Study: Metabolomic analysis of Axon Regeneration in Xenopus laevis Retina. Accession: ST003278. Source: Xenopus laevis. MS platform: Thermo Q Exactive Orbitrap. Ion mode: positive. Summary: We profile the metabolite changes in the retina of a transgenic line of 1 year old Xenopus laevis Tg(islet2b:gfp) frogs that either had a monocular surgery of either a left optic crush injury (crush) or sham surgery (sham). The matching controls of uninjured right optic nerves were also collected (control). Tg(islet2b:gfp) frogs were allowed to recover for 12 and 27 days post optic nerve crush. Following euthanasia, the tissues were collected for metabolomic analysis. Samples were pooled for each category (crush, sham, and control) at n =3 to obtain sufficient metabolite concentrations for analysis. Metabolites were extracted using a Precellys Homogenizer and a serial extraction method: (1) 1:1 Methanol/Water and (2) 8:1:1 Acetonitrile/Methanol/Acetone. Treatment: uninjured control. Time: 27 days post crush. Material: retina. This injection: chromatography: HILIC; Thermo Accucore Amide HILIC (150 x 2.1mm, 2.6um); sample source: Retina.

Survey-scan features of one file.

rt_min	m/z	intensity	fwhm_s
14.41	203.1751	2.8e5	4
14.41	126.1277	2.6e5	4
14.41	337.1456	2.5e5	4
14.41	270.2786	2.5e5	4
14.41	94.0655	2.5e5	4
14.41	119.1180	2.4e5	4
14.41	279.0835	2.4e5	4
14.41	280.2993	2.4e5	4
14.41	685.3909	2.3e5	4
14.41	114.1278	2.2e5	4
14.41	127.1230	2.2e5	4
14.41	318.2785	2.1e5	3
14.41	123.0791	2.1e5	4
14.41	155.1443	2.1e5	3
14.41	371.0914	2.0e5	4
14.41	330.3148	1.9e5	4
14.41	493.3124	1.9e5	4
14.41	254.2837	1.9e5	3
14.41	318.2915	1.9e5	4
14.41	108.0810	1.9e5	4
14.41	101.1077	1.8e5	4
14.41	409.1825	1.8e5	4
14.41	314.3046	1.8e5	4
14.41	158.1537	1.8e5	4
14.41	537.3386	1.8e5	7
14.41	729.4171	1.6e5	4
14.41	144.1381	1.6e5	3
14.41	348.3254	1.6e5	4
14.41	365.1565	1.6e5	4
14.41	172.1693	1.6e5	4
14.41	302.2836	1.5e5	4
14.41	233.0781	1.5e5	4
14.41	387.0862	1.5e5	4
14.41	581.3646	1.4e5	6
14.41	509.2865	1.4e5	4
14.41	108.0577	1.4e5	4
14.41	495.0895	1.4e5	4
14.41	277.1044	1.4e5	4
14.41	186.1849	1.3e5	4
14.41	160.1330	1.3e5	3
14.41	321.1303	1.3e5	4
14.41	453.2087	1.3e5	4
14.41	342.3359	1.2e5	4
14.41	226.9511	1.2e5	4
14.41	122.0965	1.2e5	4
14.41	625.3907	1.2e5	7
14.41	117.1024	1.2e5	3
14.41	368.4242	1.2e5	4
14.41	106.0653	1.2e5	4
14.41	228.2683	1.1e5	3
14.41	326.3775	1.1e5	4
14.41	294.2787	1.1e5	4
14.41	228.2318	1.1e5	4
14.41	116.1435	1.1e5	4
14.41	773.4434	1.0e5	4
14.41	270.3149	1.0e5	4
14.41	90.0918	1.0e5	4
14.41	449.2864	1.0e5	4
14.41	81.9884	1.0e5	4
14.41	272.2942	1.0e5	3
14.41	497.2347	1.0e5	4
14.41	155.1540	1.0e5	4
14.41	320.2940	9.9e4	4
14.41	214.2162	9.9e4	4
14.41	669.4166	9.8e4	6
14.41	328.3203	9.8e4	4
14.41	200.2006	9.8e4	4
14.41	405.0523	9.6e4	4
14.41	85.0766	9.2e4	6
14.42	87.0920	2.0e5	4
14.42	115.1230	1.3e5	5
14.44	102.0915	9.3e5	5
14.44	88.1124	6.7e5	4
14.46	328.2321	1.2e5	8
14.48	372.2582	1.1e5	7
14.56	75.1004	1.3e6	4
14.56	144.9820	1.3e6	4
14.56	298.3099	1.3e6	4
14.56	102.1280	1.1e6	4
14.56	97.0764	1.1e6	4
14.56	130.1590	9.3e5	4
14.56	282.3150	8.2e5	3
14.56	114.1108	8.2e5	4
14.56	139.1228	7.5e5	4
14.56	196.2057	7.5e5	4
14.56	146.1174	7.4e5	3
14.56	353.1446	7.3e5	4
14.56	100.1124	7.3e5	4
14.56	240.1801	7.2e5	4
14.56	304.2993	7.0e5	4
14.56	182.1901	6.8e5	4
14.56	263.0884	6.6e5	4
14.56	256.2994	6.5e5	4
14.56	576.4094	6.1e5	4
14.56	308.2425	6.0e5	4
14.56	273.1667	5.9e5	4
14.56	620.4357	5.8e5	4
14.56	132.1019	5.7e5	4
14.56	167.1541	5.6e5	4
14.56	193.1333	5.5e5	4
14.56	532.3834	5.4e5	4
14.56	296.2426	5.3e5	4
14.56	389.1769	5.3e5	4
14.56	300.3255	5.3e5	4
14.56	360.3616	5.0e5	4
14.56	141.1384	5.0e5	4
14.56	87.1003	4.9e5	4
14.56	79.9903	4.8e5	4
14.56	664.4616	4.6e5	4
14.56	95.0608	4.3e5	4
14.56	153.1384	4.2e5	4
14.56	391.1925	3.8e5	4
14.56	118.1228	3.6e5	4
14.56	336.2737	3.4e5	4
14.56	488.3572	3.3e5	4
14.56	114.1279	3.3e5	4
14.56	344.2272	3.2e5	4
14.56	708.4879	3.2e5	4
14.56	388.2532	3.2e5	4
14.56	217.1043	3.1e5	4
14.56	300.2011	3.1e5	4
14.56	277.1136	3.0e5	4
14.56	81.0453	2.8e5	4
14.56	296.2942	2.7e5	4
14.56	123.0792	2.5e5	4
14.56	432.2794	2.5e5	4
14.56	337.1456	2.5e5	4
14.56	251.1848	2.4e5	4
14.56	256.1749	2.3e5	4
14.56	328.2323	2.3e5	4
14.56	313.1978	2.2e5	4
14.56	250.2008	2.2e5	4
14.56	203.1752	2.1e5	4
14.56	331.2084	2.1e5	4
14.56	183.1621	2.1e5	3
14.56	476.3056	2.0e5	4
14.56	268.2113	2.0e5	4
14.56	212.1489	2.0e5	4
14.56	346.3097	1.9e5	4
14.56	116.1071	1.9e5	4
14.56	215.1250	1.9e5	4
14.56	444.3310	1.8e5	4
14.56	350.1661	1.8e5	4
14.56	127.1230	1.8e5	4
14.56	261.1304	1.7e5	4
14.56	375.1613	1.7e5	4
14.56	752.5141	1.7e5	4
14.56	312.2890	1.6e5	4
14.56	87.0922	1.6e5	4
14.56	387.0863	1.6e5	4
14.56	278.2320	1.6e5	4
14.56	403.1926	1.5e5	4
14.56	118.0864	1.5e5	4
14.56	305.1564	1.5e5	4
14.56	222.1696	1.5e5	4
14.56	326.2530	1.5e5	5
14.56	354.2842	1.4e5	4
14.56	597.3390	1.4e5	4
14.56	495.0895	1.4e5	4
14.56	195.1224	1.4e5	4
14.56	641.3652	1.4e5	4
14.56	472.3623	1.4e5	4
14.56	557.1783	1.3e5	4
14.56	371.0915	1.3e5	4
14.56	372.2585	1.3e5	4
14.56	141.1020	1.3e5	4
14.56	270.2787	1.3e5	4
14.56	322.1348	1.2e5	3
14.56	119.1180	1.2e5	4
14.56	158.1537	1.2e5	4
14.56	520.3317	1.2e5	4
14.56	516.3887	1.2e5	4
14.56	318.2785	1.2e5	4
14.56	378.1974	1.1e5	4
14.56	126.1277	1.1e5	4
14.56	460.2753	1.1e5	4
14.56	474.2910	1.1e5	4
14.56	157.1697	1.1e5	4
14.56	796.5403	1.1e5	4
14.56	94.0656	1.0e5	4
14.56	280.2994	1.0e5	4
14.56	291.2160	1.0e5	4
14.56	560.4147	1.0e5	4
14.56	553.3127	1.0e5	4
14.56	90.0918	1.0e5	4
14.56	278.0667	1.0e5	4
14.56	277.0771	1.0e5	4
14.56	685.3913	1.0e5	4
14.56	408.2443	9.8e4	4
14.56	144.1382	9.8e4	4
14.56	255.1561	9.7e4	4
14.56	254.2837	9.7e4	4
14.56	101.1077	9.5e4	4
14.56	602.2360	9.3e4	4
14.56	330.3148	9.3e4	4
14.65	298.3099	7.9e5	4
14.65	146.1174	5.7e5	4
14.65	240.1800	5.6e5	4
14.65	273.1666	5.3e5	4
14.65	282.3150	5.2e5	4
14.65	304.2992	4.6e5	4
14.65	167.1541	4.3e5	4
14.65	132.1018	4.3e5	4
14.65	389.1767	4.2e5	5
14.65	296.2426	4.0e5	4
14.65	256.2993	4.0e5	4
14.65	217.1043	3.9e5	4
14.65	146.9801	3.9e5	4
14.65	193.1333	3.9e5	4
14.65	105.1106	3.6e5	4
14.65	300.3255	3.4e5	4
14.65	391.1924	3.1e5	5
14.65	118.1227	2.7e5	5
14.65	336.2736	2.6e5	4
14.65	215.1251	2.4e5	4
14.65	337.1456	2.1e5	4
14.65	277.1135	1.9e5	5
14.65	250.2008	1.8e5	5
14.65	251.1848	1.8e5	4
14.65	296.2942	1.8e5	4
14.65	313.1978	1.8e5	4
14.65	118.0864	1.5e5	4
14.65	328.2322	1.5e5	4
14.65	268.2113	1.4e5	5
14.65	375.1612	1.4e5	5
14.65	116.1071	1.3e5	4
14.65	195.1224	1.3e5	4
14.65	127.1230	1.3e5	4
14.65	203.1752	1.3e5	4
14.65	141.1020	1.3e5	4
14.65	261.1304	1.2e5	4
14.65	346.3096	1.2e5	4
14.65	350.1660	1.2e5	4
14.65	312.2890	1.2e5	4
14.65	158.1537	1.0e5	4
14.65	155.1443	1.0e5	4
14.65	119.1180	1.0e5	4
14.65	183.1620	9.8e4	4
14.65	557.1781	9.7e4	5
14.65	255.1562	9.3e4	4
14.68	115.1230	1.1e5	6
14.79	105.1106	1.3e6	4
14.79	324.1504	9.8e5	6
14.79	97.0764	9.4e5	4
14.79	105.0426	9.0e5	4
14.79	298.3098	7.1e5	5
14.79	102.1280	6.5e5	4
14.79	146.1173	5.0e5	5
14.79	282.3149	4.9e5	5
14.79	304.2992	4.5e5	6
14.79	87.1003	4.3e5	4
14.79	100.1124	4.0e5	4
14.79	256.2993	3.8e5	5
14.79	167.1540	3.8e5	5
14.79	132.1018	3.6e5	6
14.79	300.3254	3.3e5	5
14.79	95.0608	2.3e5	4
14.79	296.2942	1.7e5	5
14.79	103.0951	1.5e5	4
14.79	328.2322	1.4e5	6
14.79	123.0791	1.2e5	4
14.79	116.1071	1.2e5	6
14.79	81.0453	1.2e5	4
14.79	94.0656	1.1e5	4
14.79	203.1751	1.1e5	6
14.79	89.1159	1.1e5	4
14.79	346.3096	1.0e5	6
14.79	119.1180	9.7e4	5
14.79	372.2583	9.6e4	6
14.79	312.2890	9.5e4	6
14.82	146.9801	3.7e5	6
14.82	389.1767	3.5e5	6
14.82	240.1800	2.9e5	6
14.82	391.1923	2.8e5	5
14.82	296.2425	2.2e5	5
14.82	337.1455	1.4e5	6
14.82	215.1250	1.3e5	5
14.82	375.1612	1.3e5	6
14.89	74.0969	9.0e5	5
14.93	111.0919	1.1e6	6
14.98	105.1106	1.5e6	4
14.98	130.1590	1.4e6	4
14.98	105.0426	1.2e6	4
14.98	153.1385	1.2e6	4
14.98	97.0764	1.1e6	4
14.98	360.3618	1.1e6	4
14.98	118.1228	1.0e6	4
14.98	141.1385	9.9e5	4
14.98	296.2944	9.6e5	4
14.98	277.1137	9.1e5	4
14.98	313.1980	9.0e5	4
14.98	215.1252	8.8e5	4
14.98	102.1281	8.3e5	4
14.98	193.1334	8.3e5	4
14.98	261.1306	8.1e5	4
14.98	331.2086	7.8e5	4
14.98	118.0864	7.3e5	4
14.98	240.1802	7.2e5	4
14.98	305.1566	7.2e5	4
14.98	337.1459	6.4e5	4
14.98	100.1125	5.8e5	4
14.98	155.1444	5.7e5	4
14.98	141.1021	5.5e5	4
14.98	127.1230	5.5e5	4
14.98	296.2427	5.4e5	4
14.98	346.3099	5.2e5	4
14.98	308.2426	5.2e5	4
14.98	391.1926	5.1e5	4
14.98	203.1752	5.1e5	4
14.98	114.1279	5.1e5	4
14.98	312.2892	5.0e5	4
14.98	158.1538	4.7e5	4
14.98	119.1181	4.7e5	4
14.98	126.1278	4.5e5	4
14.98	233.0784	4.5e5	4
14.98	270.2788	4.4e5	4
14.98	255.1564	4.4e5	4
14.98	336.2738	4.2e5	4
14.98	251.1850	4.2e5	4
14.98	300.2012	4.2e5	4
14.98	349.1827	4.1e5	4
14.98	301.0749	3.9e5	4
14.98	371.0917	3.9e5	4
14.98	173.0783	3.8e5	4
14.98	597.3392	3.8e5	4
14.98	553.3130	3.6e5	4
14.98	641.3654	3.5e5	4
14.98	256.1750	3.5e5	4
14.98	280.2995	3.5e5	4
14.98	144.1382	3.3e5	4
14.98	318.2787	3.3e5	4
14.98	493.3128	3.2e5	4
14.98	226.9512	3.2e5	4
14.98	365.1568	3.2e5	4
14.98	172.1694	3.1e5	4
14.98	314.3049	3.0e5	4
14.98	186.1851	3.0e5	4
14.98	195.1226	3.0e5	4
14.98	318.2918	2.9e5	4
14.98	375.1614	2.9e5	4
14.98	160.1331	2.9e5	4
14.98	212.1490	2.9e5	4
14.98	122.0966	2.9e5	4
14.98	685.3916	2.8e5	4
14.98	330.3150	2.8e5	4
14.98	250.2009	2.7e5	4
14.98	254.2839	2.7e5	4
14.98	387.0865	2.6e5	4
14.98	155.1541	2.6e5	4
14.98	321.1306	2.5e5	4
14.98	117.1024	2.5e5	4
14.98	277.1046	2.5e5	4
14.98	409.1828	2.4e5	4
14.98	348.3256	2.4e5	4
14.98	350.1662	2.3e5	4
14.98	228.2684	2.3e5	4
14.98	222.1697	2.2e5	4
14.98	495.0897	2.2e5	4
14.98	156.0420	2.2e5	4
14.98	200.2007	2.1e5	4
14.98	302.2838	2.1e5	4
14.98	214.2163	2.1e5	4
14.98	268.2113	2.1e5	4
14.98	123.0792	2.1e5	4
14.98	165.1385	2.0e5	4
14.98	342.3363	2.0e5	4
14.98	116.1436	2.0e5	4
14.98	183.1491	1.9e5	4
14.98	169.1334	1.9e5	4
14.98	129.1387	1.9e5	4
14.98	272.2944	1.9e5	4
14.98	509.2871	1.8e5	4
14.98	294.2789	1.8e5	4
14.98	109.0763	1.8e5	4
14.98	425.2866	1.8e5	4
14.98	178.1225	1.8e5	4
14.98	140.0681	1.8e5	4
14.98	729.4177	1.8e5	4
14.98	228.2320	1.8e5	4
14.98	174.1488	1.8e5	4
14.98	449.2866	1.7e5	4
14.98	120.0809	1.7e5	6
14.98	368.4245	1.7e5	4
14.98	202.1799	1.7e5	4
14.98	289.1408	1.7e5	4
14.98	453.2090	1.7e5	4
14.98	157.1698	1.7e5	4
14.98	271.1513	1.6e5	4
14.98	277.0773	1.6e5	4
14.98	196.1443	1.6e5	4
14.98	270.3151	1.6e5	4
14.98	322.1349	1.6e5	4
14.98	405.0526	1.6e5	4
14.98	326.3777	1.6e5	4
14.98	136.1120	1.6e5	4
14.98	150.1277	1.6e5	4
14.98	197.2091	1.5e5	4
14.98	188.1643	1.5e5	4
14.98	128.1434	1.5e5	4
14.98	81.0453	1.5e5	4
